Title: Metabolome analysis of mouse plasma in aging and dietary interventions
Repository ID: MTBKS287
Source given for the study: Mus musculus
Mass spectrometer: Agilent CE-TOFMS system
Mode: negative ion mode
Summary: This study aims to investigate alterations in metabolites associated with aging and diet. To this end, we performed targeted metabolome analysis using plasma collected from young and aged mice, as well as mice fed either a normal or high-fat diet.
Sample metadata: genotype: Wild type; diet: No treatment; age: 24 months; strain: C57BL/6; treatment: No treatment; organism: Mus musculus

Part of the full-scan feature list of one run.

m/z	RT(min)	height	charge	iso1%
60.727	27.36	3.1e3	-	-
61.674	27.36	1.5e3	-	-
61.692	27.36	1.5e3	-	-
60.795	27.37	3.0e3	-	-
61.655	27.38	1.6e3	-	-
120.173	27.39	7.4e3	-	-
118.921	27.39	1.9e3	-	-
61.865	27.40	1.5e3	-	-
60.093	27.41	1.0e4	-	-
92.147	27.42	8.8e3	-	-
157.038	27.42	3.3e3	-	-
92.526	27.42	1.6e3	-	-
121.657	27.42	1.6e3	-	-
118.098	27.43	2.2e3	-	-
61.327	27.43	2.1e3	-	-
119.848	27.44	8.9e3	-	-
77.023	27.44	2.0e3	-	-
61.628	27.44	1.6e3	-	-
120.524	27.46	3.9e3	-	-
58.554	27.46	2.8e3	-	-
61.500	27.46	1.7e3	-	-
60.113	27.47	9.3e3	-	-
61.610	27.47	1.7e3	-	-
94.991	27.47	1.6e3	-	-
118.255	27.48	2.1e3	-	-
118.971	27.48	1.8e3	-	-
61.281	27.50	2.2e3	-	-
60.230	27.51	6.0e3	-	-
120.907	27.53	2.6e3	-	-
118.262	27.53	2.2e3	-	-
118.464	27.53	2.1e3	-	-
60.093	27.54	1.0e4	-	-
92.286	27.54	3.1e3	-	-
120.332	27.56	5.1e3	-	-
58.865	27.56	4.1e3	-	-
118.965	27.56	1.8e3	-	-
60.582	27.57	3.6e3	-	-
120.173	27.59	7.7e3	-	-
92.191	27.59	4.5e3	-	-
61.300	27.59	2.2e3	-	-
121.471	27.60	1.8e3	-	-
120.792	27.61	2.9e3	-	-
121.279	27.62	2.2e3	-	-
144.991	27.62	1.8e3	-	-
60.401	27.63	4.4e3	-	-
60.836	27.63	2.8e3	-	-
137.048	27.63	1.7e3	-	-
121.599	27.63	1.6e3	-	-
92.314	27.64	2.8e3	-	-
194.984	27.64	1.9e3	-	-
137.044	27.64	1.6e3	-	-
60.121	27.66	8.6e3	-	-
60.809	27.66	2.9e3	-	-
92.133	27.67	9.4e3	-	-
92.219	27.67	3.8e3	-	-
60.881	27.67	2.5e3	-	-
144.996	27.67	1.5e3	-	-
92.247	27.68	3.4e3	-	-
92.336	27.68	2.6e3	-	-
92.515	27.68	1.7e3	-	-
120.511	27.69	4.1e3	-	-
134.044	27.69	2.6e3	-	-
61.916	27.69	1.4e3	-	-
118.965	27.70	2.0e3	-	-
194.989	27.72	2.0e3	-	-
106.022	27.72	1.7e3	-	-
91.036	27.72	1.5e3	-	-
134.047	27.73	2.1e3	-	-
121.837	27.73	1.5e3	-	-
118.933	27.75	1.9e3	-	-
118.895	27.75	1.6e3	-	-
60.582	27.76	3.8e3	-	-
121.240	27.76	2.3e3	-	-
118.078	27.76	2.0e3	-	-
119.969	27.77	6.7e3	-	-
120.696	27.77	3.2e3	-	-
118.041	27.77	1.9e3	-	-
121.625	27.77	1.6e3	-	-
96.970	27.77	1.6e3	-	-
60.113	27.78	8.6e3	-	-
60.927	27.78	2.7e3	-	-
60.121	27.79	8.9e3	-	-
121.137	27.80	3.2e3	-	-
144.996	27.80	1.8e3	-	-
61.605	27.81	1.6e3	-	-
121.837	27.81	1.4e3	-	-
92.163	27.82	4.8e3	-	-
61.445	27.82	1.9e3	-	-
120.671	27.83	3.3e3	-	-
61.277	27.83	2.1e3	-	-
121.477	27.83	1.9e3	-	-
120.447	27.85	4.3e3	-	-
121.343	27.85	2.0e3	-	-
61.710	27.85	1.6e3	-	-
120.422	27.86	4.3e3	-	-
61.126	27.87	2.7e3	-	-
121.535	27.87	1.8e3	-	-
61.692	27.87	1.5e3	-	-
92.224	27.88	3.8e3	-	-
144.991	27.88	1.9e3	-	-
58.901	27.89	4.1e3	-	-
61.090	27.89	3.1e3	-	-
61.213	27.90	2.3e3	-	-
58.789	27.91	4.5e3	-	-
121.503	27.91	1.9e3	-	-
59.761	27.92	1.1e4	-	-
121.279	27.92	2.1e3	-	-
120.882	27.93	2.7e3	-	-
119.848	27.96	8.4e3	-	-
121.535	27.96	1.8e3	-	-
